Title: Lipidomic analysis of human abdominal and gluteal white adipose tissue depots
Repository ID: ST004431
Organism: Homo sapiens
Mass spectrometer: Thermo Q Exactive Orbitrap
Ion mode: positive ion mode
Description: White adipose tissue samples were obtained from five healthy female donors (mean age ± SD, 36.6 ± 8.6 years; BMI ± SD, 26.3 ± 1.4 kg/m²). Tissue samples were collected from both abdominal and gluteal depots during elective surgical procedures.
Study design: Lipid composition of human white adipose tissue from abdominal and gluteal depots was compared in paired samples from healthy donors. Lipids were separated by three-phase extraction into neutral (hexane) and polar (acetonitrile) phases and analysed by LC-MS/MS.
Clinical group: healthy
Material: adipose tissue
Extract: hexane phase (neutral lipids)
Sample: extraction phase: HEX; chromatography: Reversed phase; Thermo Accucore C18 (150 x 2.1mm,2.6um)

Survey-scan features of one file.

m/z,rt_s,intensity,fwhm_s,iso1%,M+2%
257.1369,809,8.3e4,24,-,-
661.5201,811,1.4e6,13,41,-
313.2740,811,1.1e6,21,17,-
703.5693,811,5.2e5,11,-,-
675.4706,811,2.6e5,11,-,-
529.4626,811,1.6e5,11,-,-
550.4175,811,1.1e5,19,-,-
717.5642,811,1.1e5,16,-,-
486.3798,811,8.5e4,29,-,-
266.1732,811,7.9e4,96,-,-
461.3646,811,7.3e4,16,-,-
756.6376,814,1.5e5,19,-,-
798.6823,814,1.0e5,16,-,-
642.5329,814,1.0e5,75,-,-
392.2656,814,1.0e5,182,-,-
607.4714,817,3.6e5,13,-,-
659.4808,817,2.7e5,11,-,-
352.2466,817,1.5e5,265,-,-
394.3024,817,1.5e5,171,-,-
442.3025,817,1.2e5,176,-,-
313.3664,817,1.1e5,203,-,-
372.1366,817,1.1e5,168,-,-
429.2611,817,9.6e4,35,-,-
586.5419,819,1.1e6,16,-,-
716.5828,819,3.9e5,13,38,-
721.5382,819,2.2e5,13,-,-
635.5093,819,2.1e5,19,-,-
551.5042,819,2.0e5,27,-,-
436.3431,822,1.2e6,273,-,-
785.6271,822,1.6e5,53,-,-
811.6439,822,1.5e5,83,-,-
997.3123,825,3.1e5,8,-,-
690.5681,825,2.8e5,13,51,-
936.8243,825,2.4e5,11,-,-
630.6192,825,1.5e5,13,-,-
464.3748,825,1.2e5,246,-,-
779.6597,825,1.1e5,43,-,-
804.6728,825,9.3e4,16,-,-
710.5918,825,8.4e4,21,-,-
742.5983,827,1.1e6,11,53,14
272.2588,827,8.5e5,484,18,-
371.3162,827,8.5e5,401,-,-
313.1439,827,7.9e5,455,25,-
419.3162,827,5.8e5,247,29,-
780.6717,827,4.3e5,19,48,-
657.5865,827,3.4e5,13,-,-
341.3055,827,3.1e5,273,-,-
343.2958,827,2.8e5,428,-,-
806.6878,827,2.6e5,43,60,-
747.5558,827,2.2e5,13,-,-
922.7717,827,2.2e5,19,46,-
337.2740,827,1.7e5,16,-,-
655.3365,827,1.5e5,209,-,-
718.5985,827,1.4e5,16,-,-
531.4095,827,1.4e5,233,-,-
388.3429,827,1.3e5,158,-,-
273.1853,827,1.3e5,332,-,-
312.3266,827,1.3e5,335,-,-
257.1904,827,1.2e5,216,-,-
459.3030,827,1.1e5,43,-,-
288.2538,827,1.1e5,259,-,-
411.1728,827,1.1e5,160,-,-
713.6125,827,1.1e5,13,-,-
573.4921,827,9.1e4,16,-,-
682.3640,827,9.1e4,27,-,-
647.3845,827,7.8e4,24,-,-
709.5394,830,8.7e5,13,43,-
411.3993,830,4.5e5,11,-,-
752.6404,830,3.9e5,64,50,-
428.4259,830,3.3e5,11,-,-
481.4740,830,3.2e5,11,-,-
725.5134,830,3.2e5,13,-,-
626.5731,830,3.2e5,13,-,-
758.6299,830,2.8e5,11,-,-
631.5288,830,2.2e5,13,-,-
433.3323,830,1.4e5,118,-,-
750.6254,830,1.4e5,174,-,-
259.1909,830,8.5e4,168,-,-
735.5542,833,8.4e5,13,45,-
646.6149,833,6.3e5,11,45,-
751.5286,833,2.9e5,11,-,-
832.7039,833,2.3e5,19,60,-
328.0819,833,1.7e5,391,-,-
850.7170,833,1.6e5,29,-,-
476.3304,833,1.3e5,257,-,-
436.8717,833,1.2e5,99,-,-
421.3360,833,1.0e5,24,-,-
252.9975,833,8.8e4,19,-,-
446.3486,833,8.5e4,206,-,-
425.3652,833,8.4e4,13,-,-
792.6721,835,8.5e5,29,56,28
600.5712,835,5.5e5,11,-,-
726.6247,835,3.5e5,37,46,-
824.6999,835,1.3e5,21,-,-
820.7026,835,1.0e5,16,-,-
725.6113,835,1.0e5,37,-,-
409.3317,838,3.5e5,16,-,-
549.4882,838,2.9e5,13,-,-
605.5128,838,1.4e5,11,-,-
813.6018,838,1.4e5,16,-,-
432.3325,838,7.9e4,38,-,-
797.6274,841,6.9e5,19,47,-
381.3002,841,2.2e5,29,-,-
795.7275,841,9.3e4,200,-,-
766.6563,843,1.3e6,29,49,17
771.6115,843,1.0e6,21,54,16
737.5700,843,7.7e5,27,52,-
787.5856,843,2.3e5,21,51,-
760.6440,843,1.5e5,24,-,-
291.1957,843,1.1e5,267,-,-
261.1116,843,9.7e4,195,-,-
333.3003,843,8.1e4,38,-,-
657.5858,846,9.0e5,11,-,-
650.4868,846,6.8e5,8,-,-
745.5957,846,4.1e5,21,53,-
720.6125,846,3.2e5,16,-,-
523.4734,846,2.1e5,14,-,-
356.2887,846,1.3e5,56,-,-
852.7292,846,1.3e5,29,-,-
588.5529,846,1.2e5,62,-,-
920.7566,846,1.2e5,48,-,-
281.1747,846,1.2e5,319,-,-
326.2331,846,1.0e5,246,-,-
358.8545,846,9.5e4,75,-,-
838.7483,846,8.7e4,16,-,-
308.2797,846,8.4e4,19,-,-
365.1062,849,2.2e5,545,-,-
876.7331,849,1.8e5,35,75,-
490.3755,849,1.1e5,243,-,-
628.4991,849,1.1e5,35,-,-
932.7933,849,8.7e4,24,-,-
647.5169,851,1.2e6,13,45,-
647.5050,851,7.5e5,11,-,-
740.6406,851,5.5e5,24,52,-
383.3159,851,4.4e5,16,-,-
647.3869,851,3.8e5,11,-,-
647.5317,851,3.7e5,11,-,-
399.1788,851,3.5e5,321,-,-
777.6389,851,3.1e5,11,-,-
681.4226,851,3.0e5,19,47,-
755.6542,851,2.4e5,13,-,-
527.4042,851,1.7e5,43,-,-
504.3909,851,1.3e5,319,-,-
674.4126,851,1.2e5,276,-,-
283.2272,851,1.1e5,499,-,-
514.4106,851,1.1e5,262,-,-
253.1804,851,9.5e4,241,-,-
314.2774,851,8.6e4,14,-,-
495.8350,851,8.1e4,35,-,-
340.3942,851,8.0e4,19,-,-
732.6141,854,1.4e6,27,46,-
407.3158,854,4.4e5,13,-,-
575.5040,854,3.0e5,19,-,-
626.5734,854,2.8e5,11,-,-
583.8803,854,1.9e5,423,-,-
709.5156,854,1.8e5,86,-,-
902.7481,854,1.8e5,62,64,-
422.3270,854,1.5e5,238,-,-
442.1255,854,1.2e5,35,-,-
427.8472,854,1.2e5,91,-,-
546.8324,854,1.1e5,83,-,-
364.3427,854,1.0e5,251,-,-
289.2742,854,9.6e4,62,-,-
281.2117,854,9.0e4,30,-,-
315.2536,854,8.5e4,43,-,-
328.3579,854,7.9e4,54,-,-
429.2407,857,9.0e5,80,22,-
620.5984,857,3.4e5,11,-,-
351.0998,857,2.5e5,83,-,-
594.5817,857,1.6e5,11,-,-
729.5202,857,1.6e5,38,-,-
872.7724,857,1.3e5,176,-,-
641.8391,857,1.2e5,273,-,-
317.1155,857,1.2e5,48,-,-
275.2586,857,1.2e5,265,-,-
372.1366,857,1.2e5,56,-,-
336.3113,857,1.1e5,305,-,-
268.1994,857,9.2e4,243,-,-
928.7622,859,2.1e5,38,-,-
493.1232,859,1.4e5,343,-,-
573.8512,859,1.4e5,324,-,-
483.3425,859,1.1e5,46,-,-
507.1391,859,1.0e5,419,-,-
571.4614,859,1.0e5,102,-,-
795.7278,859,8.5e4,22,-,-
559.5181,862,1.2e5,80,-,-
670.5631,862,9.3e4,83,-,-
270.2149,862,7.9e4,32,-,-
782.5839,865,9.7e5,11,44,-
765.5570,865,5.7e5,11,-,-
421.3364,865,9.1e4,24,-,-
414.1837,865,8.6e4,27,-,-
576.5363,865,8.4e4,11,-,-
452.2348,865,8.0e4,27,-,-
642.5680,868,1.0e6,16,46,-
756.6144,868,8.9e5,13,46,-
761.5704,868,6.1e5,13,53,-
787.5390,868,4.5e5,11,53,-
663.4962,868,1.6e5,13,-,-
538.3991,868,1.0e5,75,-,-
784.6454,870,2.7e5,13,-,-
342.8694,870,8.7e4,29,-,-
415.1067,870,7.9e4,27,-,-
319.2849,870,7.4e4,13,-,-
408.2312,873,7.9e4,16,-,-
694.5997,876,1.3e6,19,42,-
414.2704,876,1.1e6,140,-,-
301.1415,876,9.2e5,140,18,-
699.5551,876,8.9e5,19,43,-
715.5292,876,1.9e5,16,-,-
417.3464,876,1.0e5,54,-,-
454.8667,876,7.5e4,11,-,-
725.5705,878,1.6e5,35,-,-
673.5395,881,1.6e6,13,43,-
666.6049,881,4.0e5,13,46,-
689.5138,881,3.3e5,11,-,-
671.5609,881,3.3e5,13,-,-
442.3022,881,1.1e5,62,-,-
261.1115,881,9.4e4,27,-,-
391.1080,881,7.6e4,27,-,-
314.2778,881,7.5e4,21,-,-
782.6864,884,1.8e5,59,-,-
787.6406,884,1.2e5,37,-,-
464.8954,884,1.0e5,75,-,-
469.3299,886,1.5e5,83,-,-
721.6186,886,1.2e5,21,-,-
313.3664,886,9.9e4,35,-,-
455.3143,886,8.8e4,38,-,-
508.5465,892,2.9e5,11,-,-
789.6005,892,1.5e5,35,-,-
394.3022,892,1.5e5,126,-,-
826.7140,892,1.2e5,21,-,-
652.5531,892,8.2e4,29,-,-
709.8263,894,9.0e4,29,-,-
654.6173,897,9.9e5,13,47,-
749.5700,897,8.3e5,16,53,17
758.6303,897,7.5e5,16,51,-
839.6742,897,7.2e5,46,58,-
638.6572,897,5.9e5,13,47,-
763.5858,897,5.2e5,13,49,-
765.5441,897,3.4e5,19,43,-
605.5504,897,2.1e5,11,-,-
753.5439,897,1.4e5,13,-,-
773.6517,897,1.3e5,11,-,-
659.5926,897,1.1e5,11,-,-
702.5398,897,8.1e4,32,-,-
834.7193,900,7.5e5,46,57,-
728.5167,900,3.9e5,259,-,-
855.6469,900,1.1e5,13,-,-
718.5991,902,1.0e6,13,48,-
813.6588,902,7.1e5,16,56,-
808.7035,902,6.5e5,21,57,-
723.5544,902,5.4e5,11,-,-
922.7716,902,1.2e5,32,-,-
300.2024,902,9.5e4,48,-,-
619.5283,905,1.0e6,13,41,-
801.6002,905,1.5e5,11,-,-
437.3631,905,1.2e5,11,-,-
490.8705,905,1.0e5,86,-,-
770.6299,908,1.5e6,13,53,18
775.5853,908,7.3e5,13,53,-
865.6903,908,6.6e5,67,68,-
614.5732,908,5.4e5,13,-,-
791.5597,908,3.2e5,13,-,-
798.6598,908,2.2e5,13,-,-
797.6484,908,1.7e5,13,-,-
549.4893,908,1.3e5,13,-,-
906.2603,910,1.2e6,13,85,79
860.7349,910,7.4e5,51,58,-
755.5603,913,1.3e6,16,58,18
677.5129,913,9.5e5,13,43,-
878.7455,913,5.4e5,27,62,-
648.6302,913,4.6e5,11,-,-
909.7186,913,3.1e5,35,55,-
256.9625,913,1.1e5,224,-,-
780.6710,916,3.1e5,32,56,-
781.5759,916,3.0e5,46,-,-
827.6165,916,2.8e5,19,44,-
883.7030,916,2.6e5,24,51,-
411.3476,916,1.5e5,32,-,-
933.7923,916,1.3e5,19,-,-
930.7767,918,9.0e5,24,64,-
904.7613,918,7.6e5,35,61,-
822.6608,918,5.1e5,19,63,22
852.7295,918,4.4e5,27,73,30
935.7332,918,4.0e5,22,59,31
313.2377,918,2.0e5,399,-,-
857.6865,918,1.5e5,19,-,-
268.2123,918,1.3e5,430,-,-
628.6012,921,1.2e6,14,49,-
383.3159,921,1.1e6,19,23,-
682.5518,921,7.4e5,11,43,-
815.6713,921,3.1e5,19,-,-
778.6558,921,2.8e5,46,58,-
799.6418,921,2.4e5,19,-,-
584.4742,921,1.4e5,348,-,-
822.7189,921,1.2e5,24,-,-
500.3959,921,9.9e4,48,-,-
577.5211,924,9.7e5,14,42,-
912.7678,924,5.2e5,41,57,-
754.6548,924,4.6e5,16,46,-
794.6874,924,3.5e5,24,47,-
1077.8320,924,3.4e5,14,65,-
537.5719,924,2.3e5,11,-,-
804.6704,924,1.5e5,24,-,-
326.2330,924,1.2e5,43,-,-
642.5321,924,9.8e4,51,-,-
807.5916,926,3.7e5,19,57,-
253.2166,926,1.7e5,850,-,-
768.6714,929,3.0e5,19,55,-
773.6249,929,2.2e5,19,-,-
277.2168,929,1.6e5,908,-,-
476.3298,929,1.2e5,30,-,-
549.5087,929,1.1e5,30,-,-
505.3915,929,1.0e5,40,-,-
304.1546,929,1.0e5,33,-,-
886.7515,932,7.1e5,73,68,-
891.7061,932,6.8e5,51,56,-
796.6459,932,5.0e5,14,53,29
836.6778,932,3.7e5,22,63,-
801.6020,932,2.3e5,11,-,-
551.5052,932,2.0e5,11,-,-
536.1668,932,1.9e5,27,-,-
817.5747,932,1.5e5,35,-,-
267.1723,932,1.4e5,389,-,-
370.1291,932,1.1e5,327,-,-
253.1801,932,1.1e5,30,-,-
313.3662,932,1.1e5,62,-,-
483.3421,932,9.7e4,27,-,-
677.5131,935,1.7e6,14,45,-
784.6458,935,1.6e6,19,60,-
670.5989,935,1.4e6,16,46,11
789.6012,935,1.1e6,16,50,-
675.5549,935,6.7e5,32,48,-
782.5829,935,6.1e5,16,-,-
787.5394,935,3.5e5,11,-,-
805.5758,935,3.2e5,16,-,-
691.5292,935,1.3e5,27,-,-
853.6899,935,1.2e5,16,-,-
478.8448,935,1.2e5,316,-,-
412.8539,935,1.1e5,35,-,-
417.3462,935,1.1e5,27,-,-
436.8716,935,1.1e5,24,-,-
847.7611,935,9.4e4,22,-,-
648.6308,937,7.0e5,14,43,-
702.5379,937,1.0e5,41,-,-
514.4107,937,9.2e4,21,-,-
722.6304,940,1.5e6,32,56,-
846.6621,940,1.0e6,13,60,-
851.6173,940,5.2e5,11,-,-
622.6149,940,4.6e5,14,-,-
379.9172,940,3.1e5,407,-,-
644.5968,940,2.9e5,11,-,-
269.2267,940,1.7e5,11,-,-
372.1668,940,8.6e4,19,-,-
701.5704,943,1.4e6,43,48,-
727.5859,943,9.1e5,32,51,12
717.5442,943,2.9e5,43,45,-
743.5601,943,2.0e5,32,47,-
469.3300,943,1.4e5,38,-,-
569.4346,943,1.0e5,24,-,-
686.4406,943,8.3e4,22,-,-
342.3736,943,8.2e4,19,-,-
284.9106,943,8.2e4,24,-,-
536.4390,946,5.2e5,22,45,-
738.6237,946,1.2e5,30,-,-
527.4044,946,1.0e5,13,-,-
269.2479,946,9.4e4,32,-,-
490.3755,946,9.2e4,19,-,-
810.6624,948,9.0e5,14,52,-
815.6178,948,5.9e5,14,55,-
423.1996,948,3.9e5,291,-,-
668.5837,948,2.6e5,11,-,-
505.8644,948,1.8e5,391,-,-
352.2465,948,1.2e5,38,-,-
415.1065,948,9.8e4,11,-,-
393.2991,951,5.3e5,137,-,-
437.8761,951,2.4e5,674,-,-
299.1107,951,2.3e5,386,-,-
415.2732,951,1.9e5,134,-,-
430.2440,951,1.5e5,32,-,-
442.3023,951,1.0e5,24,-,-
546.8323,951,9.7e4,32,-,-
255.1597,951,8.8e4,13,-,-
335.1258,954,7.2e5,140,22,-
451.2311,954,3.2e5,262,-,-
302.1448,954,1.6e5,35,-,-
369.4293,954,1.0e5,14,-,-
268.1994,954,9.7e4,13,-,-
493.3511,956,1.1e5,41,-,-
420.3195,956,9.5e4,27,-,-
620.6352,959,1.6e6,13,45,-
810.7186,959,6.4e5,43,58,-
642.6174,959,6.0e5,13,-,-
815.6725,959,5.5e5,29,59,-
753.6018,959,5.1e5,37,46,-
917.7220,962,4.8e5,59,58,-
749.6492,962,4.4e5,40,-,-
447.9049,962,3.8e5,399,-,-
566.8898,962,3.5e5,345,-,-
